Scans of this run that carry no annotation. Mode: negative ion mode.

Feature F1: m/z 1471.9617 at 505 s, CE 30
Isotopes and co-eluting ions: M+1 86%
78.9577 70
138.8619 62
152.9950 204
279.2328 999
281.2479 86
304.2388 304
304.2742 62
415.2223 78
612.4748 65
711.5363 65
855.4333 68
1030.8982 66
1321.2227 75
1471.9651 252

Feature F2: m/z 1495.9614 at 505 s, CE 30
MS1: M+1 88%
117.1208 61
152.9948 150
204.2147 59
279.2329 999
281.2486 409
303.2323 89
304.2195 68
304.2548 356
371.4428 94
415.2241 111
712.7673 97
877.4429 95
1312.3679 82
1495.9535 133

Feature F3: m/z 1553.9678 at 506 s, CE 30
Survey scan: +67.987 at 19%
102.7298 210
253.6192 219
277.4657 213
279.2334 351
287.4179 215
304.2523 999
696.3899 246
1265.2754 237
1519.2992 267

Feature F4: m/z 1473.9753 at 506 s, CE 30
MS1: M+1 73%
78.9577 253
96.9684 25
152.9949 444
279.2330 999
280.2364 186
281.2480 311
282.2511 27
303.2316 79
304.2493 64
415.2242 118
433.2364 27
697.4812 74
719.4644 48
1473.9790 96

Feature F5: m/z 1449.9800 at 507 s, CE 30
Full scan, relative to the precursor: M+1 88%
78.9577 265
96.9687 38
152.9949 331
279.2328 999
281.2485 205
304.2392 23
415.2253 130
433.2363 58
695.4663 89
697.4830 106
1449.9766 67

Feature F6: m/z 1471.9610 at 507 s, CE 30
78.9578 104
152.9950 229
254.9444 39
279.2330 999
281.2486 221
304.2580 26
415.2257 79
853.4502 54
855.4501 49
1471.9600 164

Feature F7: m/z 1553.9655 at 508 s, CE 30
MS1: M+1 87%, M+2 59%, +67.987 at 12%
152.9946 228
279.2335 999
304.2379 824
359.5800 202
495.6363 203
612.0347 173
1116.8881 168
1127.4279 209

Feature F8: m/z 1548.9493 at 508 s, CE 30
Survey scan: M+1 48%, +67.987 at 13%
71.6522 234
83.7599 222
125.4608 225
127.1493 224
207.6469 277
248.1944 247
257.3014 247
288.9187 269
304.2371 999
369.4214 254
484.5260 235
711.4131 338
960.7352 251

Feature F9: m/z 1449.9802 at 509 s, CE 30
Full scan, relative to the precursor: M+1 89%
78.9577 279
96.9683 35
152.9948 383
279.2328 999
281.2486 232
304.2468 25
415.2253 153
417.2406 24
433.2361 58
695.4662 102
697.4821 97
1449.9735 78

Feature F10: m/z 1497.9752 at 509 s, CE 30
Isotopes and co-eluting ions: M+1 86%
152.9948 265
215.8792 62
279.2329 999
304.2390 258
307.2642 234
415.2194 73
458.1441 68
711.4316 69
770.5317 61
831.2946 67
853.4374 73
1497.9668 100

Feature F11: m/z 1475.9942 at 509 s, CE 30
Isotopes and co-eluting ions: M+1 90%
78.9578 284
96.9683 43
152.9949 368
279.2329 999
304.2609 20
307.2643 213
415.2260 143
433.2372 51
695.4668 103
723.4984 97
1475.9990 62

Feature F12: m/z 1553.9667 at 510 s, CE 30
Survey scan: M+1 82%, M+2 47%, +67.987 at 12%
74.0850 173
86.1605 169
110.6952 161
140.7889 167
168.1066 170
189.6352 185
279.2325 999
304.2382 798
348.4977 179
458.6743 197
711.3453 209
711.4808 192

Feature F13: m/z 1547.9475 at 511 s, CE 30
120.6428 230
126.3054 191
181.8456 190
224.6462 204
251.5295 185
256.2709 187
304.2561 999
310.4596 170
326.9811 234
483.5460 194
534.6053 199
636.8138 191
669.8832 199
713.5827 221

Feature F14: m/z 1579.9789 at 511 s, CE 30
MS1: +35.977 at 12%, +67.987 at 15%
70.7594 239
104.8127 194
256.8945 235
270.8983 224
304.2378 999
355.1256 231
403.0817 228
403.3495 203
711.5062 265

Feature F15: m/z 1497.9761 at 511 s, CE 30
78.9578 99
152.9950 189
279.1975 25
279.2050 22
279.2329 999
304.2317 50
307.2642 215
415.2266 85
853.4360 20
881.4670 62
1497.9703 102

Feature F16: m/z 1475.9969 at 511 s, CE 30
78.9577 274
96.9685 37
152.9948 332
279.2329 999
304.2430 26
307.2644 178
415.2250 155
433.2362 61
695.4658 89
723.4982 75
1475.9890 43

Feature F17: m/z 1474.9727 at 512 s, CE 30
78.9577 163
152.9949 217
184.8112 104
205.9008 114
279.2316 999
280.2364 595
281.2449 190
282.2527 142
304.2425 501
711.4168 162
1053.9916 119

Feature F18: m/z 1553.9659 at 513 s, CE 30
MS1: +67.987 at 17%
78.5449 184
98.9875 181
134.2386 182
178.4984 193
279.2325 416
304.2404 999
350.6673 190
375.8423 199
633.6678 213
695.5688 229
711.4247 294
1530.3242 246

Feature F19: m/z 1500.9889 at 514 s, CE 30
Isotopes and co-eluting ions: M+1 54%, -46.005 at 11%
78.9579 157
87.3639 107
110.7463 112
125.2611 101
152.9950 512
257.7894 92
258.8403 99
264.7782 102
279.2325 999
280.2376 522
281.2425 112
304.2369 568
307.2659 157
713.6542 164

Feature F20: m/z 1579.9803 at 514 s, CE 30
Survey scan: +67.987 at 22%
105.7290 185
152.8114 201
152.9961 217
174.4670 244
227.3998 202
236.6330 188
279.2325 999
304.2581 788
459.6152 215
711.4864 205
883.2243 222
900.1676 196

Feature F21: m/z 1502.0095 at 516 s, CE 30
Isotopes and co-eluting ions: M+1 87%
78.9578 378
152.9947 520
260.1295 40
279.2331 999
304.2219 78
304.2589 147
305.2480 246
307.2644 187
322.8025 43
388.2202 40
415.2245 181
721.4845 86
723.4990 77
916.0556 52

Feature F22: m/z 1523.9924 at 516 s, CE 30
83.3246 225
152.9943 270
244.3884 202
279.2328 999
304.2362 717
307.2643 237
493.7142 196
508.2097 207
679.3671 213
711.5551 205

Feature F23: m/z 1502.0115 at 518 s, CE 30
75.0243 43
78.9577 337
94.7970 47
152.9948 518
222.0890 42
279.2329 999
304.2236 82
304.2639 122
305.2490 95
307.2636 229
415.2250 73
721.4797 70
723.4985 63
940.7552 57

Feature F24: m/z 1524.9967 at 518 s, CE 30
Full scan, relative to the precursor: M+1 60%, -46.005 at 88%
77.9565 207
129.6889 198
152.9943 347
212.9627 206
279.2331 999
280.2377 223
281.6097 180
304.2307 679
360.2959 215
396.2935 194
548.5729 229
1158.5760 202
1190.7783 216
1317.8394 209

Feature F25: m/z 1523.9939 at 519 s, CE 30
92.1607 133
152.9957 158
187.9166 136
192.5180 141
200.6532 131
253.3929 146
279.2322 999
304.2114 167
304.2486 851
309.5054 126
585.7318 128
713.0501 226
838.4033 147
1012.7694 158

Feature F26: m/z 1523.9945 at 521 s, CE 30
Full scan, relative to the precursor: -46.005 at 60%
88.1214 97
152.9947 391
169.7294 95
279.2322 999
304.2508 460
360.8908 105
443.7630 88
713.1041 173
783.5966 101
1003.4817 88
1397.2180 88

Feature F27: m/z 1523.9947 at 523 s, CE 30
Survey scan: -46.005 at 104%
121.1826 102
143.0192 93
152.9955 147
208.1021 101
254.9482 117
279.2326 999
304.2463 544
713.0743 135
1113.3804 124

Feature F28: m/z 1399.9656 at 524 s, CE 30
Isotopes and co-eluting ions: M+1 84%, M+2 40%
78.9577 256
113.9791 159
152.9949 935
227.1998 168
253.2164 524
255.2330 391
279.2329 838
281.2483 840
299.8943 163
304.2358 999
463.9303 187

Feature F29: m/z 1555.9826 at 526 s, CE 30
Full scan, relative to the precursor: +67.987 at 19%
98.4265 228
109.8962 245
182.7657 237
201.2942 207
279.2339 451
301.9239 253
304.2456 999
531.2953 264
711.4308 288
711.5619 294
1092.9204 260

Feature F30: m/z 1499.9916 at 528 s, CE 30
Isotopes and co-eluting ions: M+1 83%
152.9945 229
178.1270 62
183.0139 59
279.2339 999
281.2489 324
304.2292 203
307.2637 315
388.0302 61
415.2288 75
711.4973 70
1191.4677 90
1247.5396 64
1348.0255 70
1499.9778 97

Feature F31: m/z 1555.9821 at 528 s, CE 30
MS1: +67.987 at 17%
93.6227 181
134.7430 195
136.6799 200
161.0647 245
228.9313 196
251.4304 190
279.2330 312
304.2590 999
378.8324 183
454.2990 203
569.5856 215
713.4260 200
744.1765 204
1293.6010 242

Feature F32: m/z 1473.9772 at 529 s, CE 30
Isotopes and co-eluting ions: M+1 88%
78.9576 133
152.9948 347
254.9418 26
279.2330 999
279.2579 22
279.2684 22
281.2484 596
304.2303 73
415.2234 137
712.6967 33
855.4592 115
1374.0236 24
1473.9684 252

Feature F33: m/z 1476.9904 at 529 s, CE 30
78.9580 208
125.8721 105
152.9948 563
192.1149 88
279.2334 999
280.2359 452
281.2466 492
282.2500 145
303.3172 120
304.2511 425
431.1619 106
711.4386 127
1412.5713 149

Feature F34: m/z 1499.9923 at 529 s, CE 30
78.9580 114
152.9950 295
254.9427 36
279.2328 999
281.2485 348
304.2337 109
304.2690 31
307.2645 299
415.2268 105
711.4760 41
855.4580 50
881.4700 96
987.0168 33
1499.9872 187

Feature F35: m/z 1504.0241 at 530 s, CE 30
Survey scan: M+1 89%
78.9576 410
88.3774 114
152.9945 504
212.1829 116
213.7784 113
243.1967 113
279.2329 999
280.2368 259
304.2271 207
304.2614 256
307.2617 355
308.2670 143
470.5529 113
724.4999 144

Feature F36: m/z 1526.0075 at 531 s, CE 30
109.0215 111
111.1621 115
126.2246 121
152.9946 130
184.4735 113
224.7489 115
279.2336 999
304.2302 361
304.2668 201
307.2630 557
711.4199 165
1042.7692 136
1106.7815 131
1495.0259 138

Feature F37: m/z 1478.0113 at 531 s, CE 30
78.9577 323
96.9682 46
152.9949 476
279.2329 999
281.2486 264
307.2645 207
309.2801 38
415.2261 195
417.2414 37
433.2378 85
695.4648 33
697.4805 142
723.4978 142
1478.0167 122

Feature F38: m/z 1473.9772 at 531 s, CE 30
78.9580 120
152.9950 262
254.9443 50
266.3011 27
279.2329 999
281.2484 678
304.2348 85
329.0483 29
415.2255 100
417.2399 30
525.3287 29
711.4892 44
855.4549 114
1231.2673 28

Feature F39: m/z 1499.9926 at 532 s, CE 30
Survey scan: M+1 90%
78.9579 106
152.9948 318
254.9433 33
279.2329 999
281.2491 325
304.2573 89
307.2639 223
309.2783 31
415.2263 131
574.3146 27
591.2100 30
855.4561 40
881.4698 32
1499.9905 178

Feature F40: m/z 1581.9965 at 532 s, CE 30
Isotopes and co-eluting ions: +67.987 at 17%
174.7218 250
218.6398 250
239.3462 301
263.9793 288
265.2928 291
270.4873 276
272.7129 302
279.2338 364
304.2357 999
711.4307 330
825.4625 270

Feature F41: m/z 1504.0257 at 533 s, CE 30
78.9578 288
96.9681 36
152.9949 428
279.2330 999
304.2214 32
304.2593 87
307.2645 472
415.2274 191
433.2355 77
443.2555 34
712.8907 36
723.4976 289
726.5410 24
1504.0144 82

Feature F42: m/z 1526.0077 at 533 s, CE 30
75.7333 72
101.8634 69
107.4471 72
152.9951 157
278.7446 72
279.2328 999
304.2389 376
307.2649 762
307.3488 78
428.0356 73
464.0154 70
711.4988 132
881.4707 115
1526.0077 93

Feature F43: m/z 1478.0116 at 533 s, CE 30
78.9577 352
96.9683 49
152.9949 460
279.2328 999
281.2486 292
304.2564 40
307.2643 200
309.2806 56
415.2255 140
417.2440 33
433.2378 59
697.4828 75
723.4961 66
1477.9950 55

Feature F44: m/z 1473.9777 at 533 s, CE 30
70.0400 81
104.8555 80
152.9944 163
170.1205 83
279.2331 999
281.2488 491
304.2345 347
304.2691 98
377.8631 88
417.2310 80

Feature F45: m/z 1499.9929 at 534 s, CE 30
78.9579 67
152.9950 276
189.1201 37
279.2327 999
279.2646 55
281.2473 363
304.2587 125
307.2643 201
415.2270 64
821.3074 38
881.4626 38
1049.5973 42
1371.8848 55
1499.9796 82

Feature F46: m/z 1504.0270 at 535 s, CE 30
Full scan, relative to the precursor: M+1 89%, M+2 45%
78.9578 332
96.9687 25
152.9947 464
279.1973 23
279.2328 999
304.2390 102
305.2480 27
307.2646 464
415.2251 171
433.2370 77
443.2572 37
723.5017 138
1504.0328 63

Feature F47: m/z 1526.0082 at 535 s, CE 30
78.9575 110
152.9951 194
279.2329 999
304.2512 499
307.2634 448
309.5111 93
486.9550 115
534.4453 92
579.6544 95
656.2781 101
713.0250 133
881.4711 153
959.6149 102
1012.3143 104

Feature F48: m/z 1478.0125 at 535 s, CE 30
78.9578 414
96.9680 43
152.9948 516
279.2327 999
281.2487 380
304.2622 79
305.2501 82
307.2637 147
309.2812 48
415.2234 149
695.4630 37
697.4814 135
723.4993 83
1477.9905 90

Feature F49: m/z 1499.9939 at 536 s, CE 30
78.9576 89
152.9945 203
213.0190 93
279.2332 999
281.2465 213
304.2458 511
564.2552 90
712.8742 110

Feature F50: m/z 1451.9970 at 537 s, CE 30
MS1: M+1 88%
78.9576 367
152.9946 664
279.2338 999
281.2475 548
304.2419 445
307.9531 111
394.7376 101
697.4816 137

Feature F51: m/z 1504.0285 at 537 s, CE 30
78.9578 441
84.6327 57
146.6215 54
152.3783 59
152.9946 381
279.2329 999
281.2488 180
304.2534 261
305.2487 99
307.2648 428
400.1080 54
415.2247 107
711.5144 62
723.4979 118

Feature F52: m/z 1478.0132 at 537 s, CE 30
78.9578 404
152.9949 614
279.2331 999
281.2484 518
304.2570 202
305.2498 68
307.2650 85
723.5062 76

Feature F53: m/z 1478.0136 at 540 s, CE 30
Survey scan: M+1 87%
70.9353 91
78.9577 471
152.9948 795
217.9271 111
279.2336 999
281.2498 375
304.2469 579
307.2628 131
932.4017 121

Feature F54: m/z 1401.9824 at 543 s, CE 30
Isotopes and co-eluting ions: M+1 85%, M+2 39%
78.9580 197
152.9948 649
255.2322 999
279.2353 358
281.2497 434
304.2586 323
499.0417 105
663.8702 114
712.0886 93
1279.8831 104

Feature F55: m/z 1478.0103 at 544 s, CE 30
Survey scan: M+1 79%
78.9578 301
93.8568 116
152.9947 704
279.2328 999
281.2485 873
283.2622 436
304.2421 659
596.8810 147
615.5969 127
851.5083 145
1478.0120 173

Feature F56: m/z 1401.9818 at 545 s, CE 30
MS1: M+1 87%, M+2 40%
78.9578 389
96.0378 71
119.0590 70
152.9944 373
255.2322 999
279.2318 299
281.2494 386
304.2391 302
377.3949 66
391.2238 110
673.4796 112
711.5026 87
1093.9250 76

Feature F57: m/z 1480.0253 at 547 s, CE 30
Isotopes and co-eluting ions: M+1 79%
78.9577 494
105.9121 84
152.9950 638
279.2325 999
281.2493 725
304.2311 294
304.2676 98
307.2655 160
459.9634 88
697.4744 121
711.4963 128
924.1632 85
1405.4410 85
1480.0414 120

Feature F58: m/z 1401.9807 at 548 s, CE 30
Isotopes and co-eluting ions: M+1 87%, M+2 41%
78.9579 172
104.0567 111
148.8441 106
152.9949 455
255.2330 999
279.2331 185
281.2485 217
304.2401 626
391.2281 182
419.3997 107
425.6940 130
582.7028 130
673.4597 150
970.1720 115

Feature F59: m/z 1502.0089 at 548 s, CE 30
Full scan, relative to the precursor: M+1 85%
152.9950 273
176.3615 143
279.2328 999
281.2495 737
304.2449 551
307.2656 193
658.9374 132
711.5461 188
734.2084 149
748.9275 129
1502.0081 292

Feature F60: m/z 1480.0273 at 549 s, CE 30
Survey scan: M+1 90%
78.9577 507
152.9949 607
279.2325 999
281.2487 895
304.2271 79
307.2646 280
309.2793 74
415.2250 118
697.4775 140
699.4961 64
725.5143 121
993.1902 42
1075.9589 40
1480.0110 127

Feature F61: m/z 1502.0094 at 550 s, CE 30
78.9580 215
136.8672 156
152.9952 548
220.1842 148
278.3893 182
279.2317 999
281.2492 950
304.2452 806
306.2861 144
307.2647 198
450.5137 158
669.1063 156
1158.3264 143
1268.8026 154

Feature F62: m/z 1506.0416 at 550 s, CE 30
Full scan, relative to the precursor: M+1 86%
78.4799 84
78.9578 447
126.9295 84
152.9950 664
279.2332 999
281.2494 363
304.2222 180
304.2589 278
307.2643 399
309.2812 124
456.6792 103
703.4805 88
711.4565 118
1252.1226 84

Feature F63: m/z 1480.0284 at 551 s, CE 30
78.9577 430
152.9948 677
279.2331 999
281.2487 795
304.2377 161
307.2646 272
309.2807 190
415.2271 208
417.2441 59
433.2368 76
697.4875 147
699.5023 54
725.5166 70
1480.0352 160

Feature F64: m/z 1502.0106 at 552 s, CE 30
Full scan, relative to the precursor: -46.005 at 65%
118.2977 229
123.8635 201
126.0159 242
151.1636 201
152.9946 403
182.4291 195
218.4962 204
279.2313 999
281.2493 382
304.2566 864
307.2633 261
388.5789 259
666.1750 211
793.7187 198

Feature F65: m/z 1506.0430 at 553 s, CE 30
78.9578 551
152.9957 656
216.6169 88
279.2336 999
281.2479 188
283.3963 96
304.2654 205
307.2658 577
415.2271 125
665.8872 101
668.0412 99
711.5681 100
725.5118 115
894.0156 96

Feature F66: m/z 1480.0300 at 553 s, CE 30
78.9579 533
152.9948 646
213.0138 71
279.2326 999
281.2483 721
304.2346 228
307.2645 129
309.2809 90
380.3093 75
587.1360 81
697.4843 101
725.5065 106
1041.8674 86
1480.0332 132

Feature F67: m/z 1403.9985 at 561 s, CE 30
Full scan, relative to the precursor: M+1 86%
78.9577 214
96.9685 59
152.9949 441
255.2327 999
281.2491 514
304.2355 165
304.2722 74
391.2243 102
673.4799 232
1403.9891 90

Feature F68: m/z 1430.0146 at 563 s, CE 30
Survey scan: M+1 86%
78.9576 194
152.9945 515
255.2331 999
281.2492 602
304.2349 310
391.2260 111
673.0531 108
673.4879 151
824.4700 110
1252.1150 137
1430.0143 159

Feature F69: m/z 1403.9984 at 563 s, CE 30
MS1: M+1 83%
78.9578 343
152.9949 473
255.2331 999
281.2470 555
304.2391 374
391.2247 116
673.4824 505
761.8566 88
1403.9871 302

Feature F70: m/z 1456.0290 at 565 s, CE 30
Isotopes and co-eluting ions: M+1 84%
78.9577 315
152.9949 602
255.2321 385
281.2486 999
304.2362 275
417.2404 104
699.4910 146

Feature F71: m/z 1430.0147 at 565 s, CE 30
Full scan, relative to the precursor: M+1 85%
78.9577 370
152.9948 524
206.7838 70
247.2620 62
255.2330 999
281.2473 526
304.2575 281
307.2645 216
391.2242 245
599.7036 70
673.4824 89
699.4950 116
920.9625 68
992.5554 65

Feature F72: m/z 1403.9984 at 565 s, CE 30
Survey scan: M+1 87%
70.9676 66
78.9577 146
81.9089 58
107.1184 69
110.9655 55
152.9952 338
255.2326 999
281.2493 480
304.2543 304
390.8027 72
391.2233 88
643.8168 69
673.4764 111

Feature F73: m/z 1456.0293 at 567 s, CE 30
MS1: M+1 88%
78.9575 460
117.9674 96
152.9951 675
169.7924 107
255.2332 643
281.2484 999
283.2644 158
304.2300 343
304.2704 197
307.2646 145
445.3351 103
494.2302 108

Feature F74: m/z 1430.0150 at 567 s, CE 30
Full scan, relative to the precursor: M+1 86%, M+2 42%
78.9580 368
81.0209 94
152.9947 573
236.1273 98
244.1803 99
255.2334 999
281.2496 430
283.2651 132
304.2247 160
304.2646 245
391.2256 184
614.8740 94
673.4852 101
750.9344 100

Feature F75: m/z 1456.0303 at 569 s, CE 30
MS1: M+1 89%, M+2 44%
78.9578 610
91.9510 130
152.9948 639
255.2323 848
279.2336 166
281.2486 999
304.2429 776
307.2641 220
369.1347 142
371.4468 136
699.4912 240
711.5510 201
916.2655 134
1456.0316 213

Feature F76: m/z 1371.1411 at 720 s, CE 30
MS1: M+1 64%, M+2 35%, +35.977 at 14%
90.9575 165
116.9861 166
139.8270 188
304.2479 999
476.0024 198
711.7071 206
1029.4785 180
1239.0208 886

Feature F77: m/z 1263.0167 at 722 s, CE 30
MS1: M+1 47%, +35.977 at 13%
154.1983 149
218.0585 315
233.0818 999
248.1049 332
304.2239 266
304.2625 326
1263.0087 309

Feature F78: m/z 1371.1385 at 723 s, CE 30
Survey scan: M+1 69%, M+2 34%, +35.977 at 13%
131.0888 310
145.8646 200
304.2304 376
645.0132 198
712.0740 184
767.0121 213
787.6498 187
875.7432 225
891.9418 194
984.7504 335
1068.8451 215
1078.8428 208
1239.0186 999
1287.6229 226

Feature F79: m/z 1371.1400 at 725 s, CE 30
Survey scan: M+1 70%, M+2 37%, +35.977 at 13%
188.7885 178
202.0238 154
304.2271 305
304.2630 526
487.0873 181
1239.0366 999

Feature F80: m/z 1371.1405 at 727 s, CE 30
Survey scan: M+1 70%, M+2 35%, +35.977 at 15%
116.1576 95
131.0892 155
304.2285 199
462.2373 89
984.7283 165
1239.0409 999

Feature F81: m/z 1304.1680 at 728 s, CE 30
304.2381 999
410.8993 215
413.2435 188
452.9384 218
711.8620 354

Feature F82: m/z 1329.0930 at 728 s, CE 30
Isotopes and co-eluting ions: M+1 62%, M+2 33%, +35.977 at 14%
85.9613 249
110.1405 228
111.0370 217
207.9854 237
304.2315 942
304.2673 372
395.7584 272
658.5214 244
711.6534 344
724.1234 243
1239.0276 999

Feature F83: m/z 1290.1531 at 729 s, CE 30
304.2274 999
304.2643 903
711.7037 927
991.3466 495
1078.1232 569

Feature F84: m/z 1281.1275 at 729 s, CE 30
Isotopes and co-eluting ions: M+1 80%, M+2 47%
244.7671 316
304.2637 999
335.0950 307
385.0364 315
425.1219 365
711.5599 379

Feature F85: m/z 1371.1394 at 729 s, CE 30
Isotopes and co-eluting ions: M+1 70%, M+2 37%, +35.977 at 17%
71.0299 119
101.9815 108
107.9545 107
127.8285 113
285.3305 117
304.2576 445
642.6802 118
652.3825 144
711.7046 191
819.1581 131
984.7415 132
1239.0406 999
1294.2880 146
1307.4757 129

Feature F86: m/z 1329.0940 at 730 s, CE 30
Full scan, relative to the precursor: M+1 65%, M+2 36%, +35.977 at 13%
89.0418 212
89.0721 161
151.0660 149
304.2180 183
304.2535 572
711.7104 203
1239.0311 999

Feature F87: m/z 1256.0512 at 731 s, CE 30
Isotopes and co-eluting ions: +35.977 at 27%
128.0536 116
304.2627 279
501.7280 149
711.5565 200
844.9002 133
983.7464 235
1095.9178 143
1238.0570 999

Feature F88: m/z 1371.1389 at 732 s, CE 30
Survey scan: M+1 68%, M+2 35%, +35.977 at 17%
82.1123 96
89.8785 86
125.9678 85
128.0346 93
131.0885 372
250.9999 115
304.2597 421
984.7474 188
1239.0366 999

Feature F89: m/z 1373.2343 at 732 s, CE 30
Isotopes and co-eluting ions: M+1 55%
147.1918 240
153.0006 211
183.1096 254
221.1139 219
271.8694 225
304.2387 999
412.9900 264
711.6210 293
1184.3508 260

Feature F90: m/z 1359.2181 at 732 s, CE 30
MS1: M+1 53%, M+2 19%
86.0471 473
131.0993 499
273.8391 442
304.2254 999
417.0875 520
711.9824 738
795.6471 656
907.7189 532

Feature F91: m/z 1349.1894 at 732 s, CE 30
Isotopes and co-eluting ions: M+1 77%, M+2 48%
89.6289 166
230.1624 185
304.2432 999
711.6566 291

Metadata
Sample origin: Homo sapiens
MS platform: Thermo Q Exactive HF hybrid Orbitrap
Material: iPSC-derived cardiomyocytes
Mass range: highmz
Treatment: fatty acid supplementation
Method: reversed phase C18, negative mode
Genotype: wild type
Time: 12 days
Project: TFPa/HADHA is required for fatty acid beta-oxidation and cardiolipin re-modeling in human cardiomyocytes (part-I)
